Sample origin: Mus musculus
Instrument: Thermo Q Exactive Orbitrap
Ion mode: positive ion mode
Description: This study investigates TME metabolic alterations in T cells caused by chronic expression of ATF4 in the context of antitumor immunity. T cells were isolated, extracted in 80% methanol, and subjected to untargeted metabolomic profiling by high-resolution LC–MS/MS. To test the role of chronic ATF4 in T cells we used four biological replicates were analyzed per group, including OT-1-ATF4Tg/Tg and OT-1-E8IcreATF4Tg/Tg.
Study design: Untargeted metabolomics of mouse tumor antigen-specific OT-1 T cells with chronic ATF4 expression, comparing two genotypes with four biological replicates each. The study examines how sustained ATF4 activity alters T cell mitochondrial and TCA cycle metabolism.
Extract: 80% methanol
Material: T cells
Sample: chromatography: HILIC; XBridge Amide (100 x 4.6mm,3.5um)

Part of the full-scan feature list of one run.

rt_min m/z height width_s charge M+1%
14.90 118.082 6.2e4 21 - -
14.93 80.049 1.9e5 392 - -
14.93 106.050 8.2e4 356 - -
14.93 132.118 7.0e4 16 - -
14.93 146.170 6.0e4 52 - -
14.93 121.069 2.2e4 234 - -
14.95 132.106 2.7e5 41 - -
14.95 190.097 4.7e4 212 - -
14.95 165.113 4.5e4 153 - -
14.95 183.124 3.0e4 195 - -
14.95 193.097 2.2e4 14 - -
14.95 274.274 2.2e4 78 - -
14.95 83.063 2.0e4 9 - -
14.95 153.065 1.9e4 31 - -
14.95 179.126 1.8e4 33 - -
14.98 120.102 1.7e4 48 - -
15.07 166.093 2.4e4 28 - -
15.07 202.886 2.0e4 22 - -
15.10 242.641 1.2e5 12 2 27
15.10 132.119 6.2e4 19 - -
15.10 231.112 3.2e4 443 - -
15.13 484.276 8.0e4 14 1 23
15.13 132.124 3.0e4 26 - -
15.13 184.133 2.0e4 45 - -
15.13 198.131 1.9e4 19 - -
15.16 142.122 2.0e4 136 - -
15.18 229.202 2.8e4 54 - -
15.18 181.108 2.5e4 257 - -
15.18 182.137 2.5e4 104 - -
15.18 210.100 2.3e4 40 - -
15.18 168.113 2.0e4 54 - -
15.18 161.071 1.9e4 21 - -
15.18 189.052 1.9e4 85 - -
15.21 228.134 3.8e4 360 - -
15.24 132.097 2.7e5 29 - -
15.24 139.097 2.7e4 29 - -
15.27 118.093 2.0e4 69 - -
15.27 60.058 2.0e4 24 - -
15.30 198.209 3.7e5 12 2 30
15.30 160.901 1.3e5 376 - -
15.30 208.013 2.2e4 67 - -
15.33 192.039 1.9e4 67 - -
15.36 170.057 2.7e5 78 - -
15.36 399.143 1.4e5 35 1 15
15.36 142.026 1.4e5 76 - -
15.36 396.413 2.2e4 66 - -
15.36 224.088 1.8e4 35 - -
15.36 184.181 1.7e4 12 - -
15.39 428.036 2.6e4 45 - -
15.39 146.174 2.4e4 17 - -
15.39 231.217 2.0e4 62 - -
15.42 132.085 7.2e4 26 - -
15.42 146.159 6.6e4 66 - -
15.44 210.100 2.3e4 52 - -
15.44 118.101 1.8e4 83 - -
15.47 156.042 4.0e5 78 - -
15.47 132.119 6.1e4 17 - -
15.50 132.098 2.7e5 16 - -
15.50 96.922 8.3e4 254 - -
15.53 60.057 1.7e4 23 - -
15.56 134.108 6.9e4 420 - -
15.56 166.093 2.4e4 22 - -
15.56 132.078 1.7e4 42 - -
15.59 133.069 2.1e4 21 - -
15.59 175.119 1.7e4 14 - -
15.59 186.123 1.7e4 16 - -
15.62 121.084 3.9e4 394 - -
15.62 61.048 1.7e4 16 - -
15.62 274.273 1.7e4 10 - -
15.65 146.159 5.4e4 33 - -
15.65 117.066 3.8e4 387 - -
15.65 178.024 3.2e4 62 - -
15.65 152.888 2.8e4 254 - -
15.65 193.998 2.6e4 97 - -
15.68 132.096 2.7e5 35 - -
15.68 203.150 8.2e4 29 - -
15.70 133.107 8.7e4 55 - -
15.73 215.139 6.9e4 450 - -
15.76 118.083 7.1e4 62 - -
15.76 146.160 6.2e4 17 - -
15.79 147.076 6.6e4 365 - -
15.79 217.154 2.1e4 9 - -
15.82 132.107 2.9e5 442 - -
15.82 118.091 7.4e4 446 - -
15.82 166.093 3.1e4 43 - -
15.85 88.076 4.1e5 206 - -
15.91 200.894 2.3e4 117 - -
15.93 196.878 6.3e4 293 - -
15.96 118.082 7.6e4 86 - -
15.96 132.084 6.1e4 26 - -
15.96 157.175 5.5e4 45 - -
15.96 396.413 2.0e4 15 - -
15.96 176.118 1.9e4 19 - -
15.99 157.178 3.1e4 40 - -
15.99 214.118 2.7e4 372 - -
15.99 173.165 2.5e4 78 - -
15.99 161.110 1.8e4 10 - -
16.02 189.123 1.1e5 489 - -
16.02 183.076 3.5e4 52 - -
16.02 200.139 2.0e4 59 - -
